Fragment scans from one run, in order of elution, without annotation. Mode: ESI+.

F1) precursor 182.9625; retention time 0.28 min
84.9597 4.17
105.0033 4.18
116.9879 10.41
134.9987 90.04
137.0792 4.04
144.9831 9.28
151.0390 5.64
153.0093 56.59
154.9327 4.50
162.9937 100.00
172.9434 10.11
172.9779 18.03

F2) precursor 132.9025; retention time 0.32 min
61.0111 2.24
87.0263 4.05
87.0997 4.10
104.9078 50.00
119.8948 5.82
132.9030 100.00

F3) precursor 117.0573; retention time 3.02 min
57.9353 21.45
71.0688 13.65
75.9356 19.30
80.8922 6.43
93.9458 18.91
97.0075 39.84
98.0750 6.76
111.9567 9.27
115.0542 10.77
117.0573 100.00

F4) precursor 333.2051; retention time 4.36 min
59.0528 4.20
65.0065 4.09
71.0490 4.75
71.0859 4.99
81.0700 8.62
86.0968 7.15
93.0707 6.38
105.0698 7.92
119.0856 7.51
137.0457 14.43
178.0244 5.20
187.1111 5.05
315.1942 9.06
333.2035 100.00

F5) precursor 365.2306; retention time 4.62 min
329.2588 13.00
347.2689 100.00
365.2298 18.82

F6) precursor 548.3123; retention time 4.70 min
132.9448 4.13
149.0140 6.55
319.2248 10.24
380.1705 4.24
445.2490 73.63
461.2438 100.00
548.3123 13.44

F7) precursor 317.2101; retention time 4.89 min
57.0702 5.18
67.0544 3.59
79.0540 4.09
81.0700 5.64
91.0540 3.49
95.0850 3.89
107.0856 3.38
119.0853 4.15
121.1008 2.82
123.0801 3.53
131.0850 6.76
135.0802 2.91
145.1006 5.03
169.1011 3.49
201.1267 3.12
281.1895 4.61
299.2009 11.29
317.2084 100.00

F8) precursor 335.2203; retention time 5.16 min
67.0544 5.94
69.0700 4.93
93.0697 5.80
95.0487 4.50
95.0852 4.25
107.0490 12.46
117.0692 4.42
119.0850 8.40
121.0645 17.46
133.1009 4.81
147.0798 4.34
149.0593 7.12
151.1114 6.27
161.0958 9.00
179.1062 6.30
299.1996 5.63
317.2107 10.96
335.2184 100.00

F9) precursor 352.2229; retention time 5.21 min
69.0701 11.96
72.0810 16.16
79.1051 3.57
86.0966 9.42
97.0649 5.91
118.0860 4.92
139.0866 36.43
193.1334 77.15
207.1490 62.55
221.1286 52.54
235.1438 66.85
352.2206 100.00

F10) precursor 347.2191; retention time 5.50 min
79.0545 4.07
81.0700 4.84
91.0540 4.40
120.0806 5.23
162.8440 4.73
200.1651 11.21
204.1974 4.48
237.8188 4.85
315.1988 5.18
329.2466 7.97
347.2191 100.00

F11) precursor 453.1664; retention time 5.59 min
67.0546 13.38
69.9806 5.76
79.0544 9.45
93.0701 10.30
95.0851 10.97
174.9585 7.48
225.1603 6.34
307.0362 7.34
357.1163 6.43
370.6507 6.67
453.1677 100.00

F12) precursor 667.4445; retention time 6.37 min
335.1884 10.90
353.1999 53.86
371.2103 100.00
389.2202 11.24
394.2275 7.18
667.4446 8.54

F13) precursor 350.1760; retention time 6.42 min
107.1053 7.82
327.1839 16.67
332.3603 7.71
350.1751 100.00

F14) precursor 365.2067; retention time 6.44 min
62.9821 32.57
342.1675 1.38
347.1956 14.04
347.2568 3.29
365.2065 100.00

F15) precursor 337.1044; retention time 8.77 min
64.9777 100.00
200.9518 11.70
234.7948 4.08
234.9389 5.06
308.6816 4.40
337.1050 36.08

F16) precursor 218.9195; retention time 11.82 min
82.9450 100.00
90.9766 29.20

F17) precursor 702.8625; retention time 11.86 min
90.9766 49.68
158.9639 53.52
226.9513 100.00
362.9277 12.87

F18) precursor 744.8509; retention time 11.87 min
64.9777 55.57
90.9765 7.89
158.9640 5.61
200.9520 100.00
226.9511 4.48
336.9260 24.28
404.9147 9.28

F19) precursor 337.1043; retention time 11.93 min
64.9777 100.00
200.9516 15.22
337.1047 34.33

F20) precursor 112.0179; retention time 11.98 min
70.9420 100.00
88.0042 6.62
88.9523 69.63
89.0019 93.80
98.0071 41.48
106.9628 20.84

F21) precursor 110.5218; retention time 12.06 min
72.9373 4.54
77.9989 17.16
87.0041 100.00
88.0041 14.75
90.9476 4.84
96.0092 6.54
97.0095 5.73

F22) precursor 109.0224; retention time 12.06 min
67.9352 100.00
72.9373 4.27
77.0012 5.64
85.9455 5.51
86.0064 38.45

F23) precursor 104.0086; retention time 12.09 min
60.9869 4.75
62.9294 39.89
78.9972 14.45
97.0076 100.00
99.0032 7.63

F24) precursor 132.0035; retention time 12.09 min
62.9294 36.96
72.9374 100.00
73.0285 4.83
88.0042 40.92
89.0019 15.75
90.9032 26.27
90.9477 72.85
97.0093 22.72
98.0072 8.22
99.0032 27.17
108.9582 22.50
113.9636 67.82
115.9641 7.67
121.9660 32.76
122.0191 51.56

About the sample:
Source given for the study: environmental samples
Instrument: Q Exactive
Sample: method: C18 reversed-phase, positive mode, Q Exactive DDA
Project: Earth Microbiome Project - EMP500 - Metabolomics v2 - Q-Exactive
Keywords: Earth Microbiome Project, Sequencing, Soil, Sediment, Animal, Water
